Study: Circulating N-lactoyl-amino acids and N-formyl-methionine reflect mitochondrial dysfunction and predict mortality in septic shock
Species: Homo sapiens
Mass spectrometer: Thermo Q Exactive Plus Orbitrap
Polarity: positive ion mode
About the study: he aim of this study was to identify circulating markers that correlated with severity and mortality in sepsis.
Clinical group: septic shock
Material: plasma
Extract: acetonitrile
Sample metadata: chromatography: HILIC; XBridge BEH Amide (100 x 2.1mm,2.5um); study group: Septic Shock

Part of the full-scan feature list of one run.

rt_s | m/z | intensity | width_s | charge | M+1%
224 | 141.091 | 1.5e5 | 4 | - | -
224 | 352.160 | 1.4e5 | 7 | - | -
224 | 198.062 | 1.1e5 | 11 | - | -
224 | 151.050 | 9.4e4 | 6 | - | -
224 | 392.137 | 9.2e4 | 7 | - | -
224 | 203.128 | 9.2e4 | 11 | - | -
224 | 93.070 | 9.1e4 | 9 | - | -
224 | 109.101 | 8.8e4 | 19 | - | -
224 | 109.065 | 8.6e4 | 5 | - | -
224 | 154.050 | 8.1e4 | 12 | - | -
225 | 139.050 | 1.5e6 | 5 | - | -
225 | 186.076 | 1.4e6 | 6 | 1 | 9
225 | 236.095 | 1.3e6 | 5 | - | -
225 | 170.970 | 1.1e6 | 11 | - | -
225 | 255.098 | 8.0e5 | 6 | - | -
225 | 190.144 | 5.1e5 | 11 | - | -
225 | 204.123 | 5.0e5 | 6 | - | -
225 | 113.060 | 3.6e5 | 6 | - | -
225 | 200.059 | 3.0e5 | 5 | - | -
225 | 318.951 | 3.0e5 | 6 | - | -
225 | 128.107 | 2.7e5 | 7 | - | -
225 | 218.085 | 2.7e5 | 3 | - | -
225 | 123.055 | 2.5e5 | 12 | - | -
225 | 410.148 | 2.0e5 | 7 | - | -
225 | 445.596 | 1.7e5 | 7 | - | -
225 | 164.038 | 1.7e5 | 6 | - | -
225 | 107.086 | 1.6e5 | 8 | - | -
225 | 119.086 | 1.4e5 | 13 | - | -
225 | 528.317 | 1.2e5 | 8 | - | -
225 | 296.150 | 1.2e5 | 8 | - | -
225 | 155.070 | 1.2e5 | 19 | - | -
225 | 97.076 | 1.2e5 | 13 | - | -
225 | 135.080 | 1.1e5 | 9 | - | -
225 | 212.077 | 9.1e4 | 6 | - | -
226 | 131.058 | 1.3e6 | 7 | - | -
226 | 229.104 | 1.2e6 | 6 | 1 | 9
226 | 544.312 | 1.2e6 | 6 | 1 | 33
226 | 182.048 | 1.1e6 | 5 | - | -
226 | 398.145 | 7.8e5 | 11 | 1 | 18
226 | 189.069 | 7.5e5 | 6 | - | -
226 | 315.232 | 6.9e5 | 6 | 1 | 23
226 | 122.024 | 6.2e5 | 7 | - | -
226 | 104.071 | 6.0e5 | 6 | - | -
226 | 498.270 | 5.3e5 | 5 | 1 | 24
226 | 394.172 | 5.2e5 | 6 | - | -
226 | 297.221 | 4.8e5 | 6 | - | -
226 | 156.102 | 4.7e5 | 5 | - | -
226 | 157.072 | 3.6e5 | 13 | - | -
226 | 637.262 | 3.6e5 | 7 | 1 | 52
226 | 160.060 | 3.0e5 | 6 | - | -
226 | 125.071 | 2.8e5 | 20 | - | -
226 | 140.034 | 2.7e5 | 8 | - | -
226 | 372.188 | 2.4e5 | 6 | - | -
226 | 351.253 | 2.4e5 | 6 | - | -
226 | 333.242 | 2.1e5 | 6 | - | -
226 | 217.064 | 1.4e5 | 7 | - | -
226 | 340.197 | 1.2e5 | 5 | - | -
226 | 222.113 | 9.3e4 | 9 | - | -
226 | 232.129 | 8.4e4 | 6 | - | -
226 | 285.144 | 8.0e4 | 8 | - | -
226 | 151.112 | 8.0e4 | 6 | - | -
227 | 196.061 | 1.4e6 | 6 | 1 | 12
227 | 160.097 | 1.4e6 | 5 | - | -
227 | 259.115 | 1.3e6 | 5 | - | -
227 | 287.201 | 1.3e6 | 6 | 1 | 20
227 | 269.190 | 1.3e6 | 6 | 1 | 21
227 | 286.140 | 7.5e5 | 8 | 1 | 10
227 | 142.086 | 7.2e5 | 5 | - | -
227 | 254.220 | 4.2e5 | 6 | - | -
227 | 251.180 | 3.3e5 | 5 | - | -
227 | 268.118 | 3.3e5 | 5 | - | -
227 | 252.125 | 2.9e5 | 8 | - | -
227 | 229.155 | 2.7e5 | 4 | - | -
227 | 185.067 | 2.6e5 | 5 | - | -
227 | 393.223 | 2.6e5 | 9 | - | -
227 | 230.102 | 2.4e5 | 8 | - | -
227 | 176.069 | 2.1e5 | 7 | - | -
227 | 90.055 | 1.9e5 | 13 | - | -
227 | 323.171 | 1.7e5 | 15 | - | -
227 | 549.267 | 1.7e5 | 5 | - | -
227 | 466.316 | 1.6e5 | 5 | - | -
227 | 272.090 | 1.2e5 | 5 | - | -
227 | 299.139 | 1.2e5 | 23 | - | -
227 | 503.225 | 9.0e4 | 9 | - | -
227 | 105.070 | 7.8e4 | 11 | - | -
228 | 153.030 | 1.3e6 | 7 | 1 | 7
228 | 170.056 | 1.1e6 | 7 | - | -
228 | 125.035 | 9.3e5 | 7 | - | -
228 | 150.113 | 8.3e5 | 5 | - | -
228 | 244.066 | 5.3e5 | 7 | - | -
228 | 87.055 | 4.4e5 | 7 | - | -
228 | 180.102 | 3.4e5 | 11 | - | -
228 | 196.047 | 3.4e5 | 5 | - | -
228 | 577.250 | 3.0e5 | 5 | - | -
228 | 85.028 | 2.7e5 | 12 | - | -
228 | 187.097 | 2.4e5 | 6 | - | -
228 | 374.109 | 2.0e5 | 6 | - | -
228 | 256.224 | 1.7e5 | 5 | - | -
228 | 271.165 | 1.6e5 | 7 | - | -
228 | 243.069 | 1.4e5 | 6 | - | -
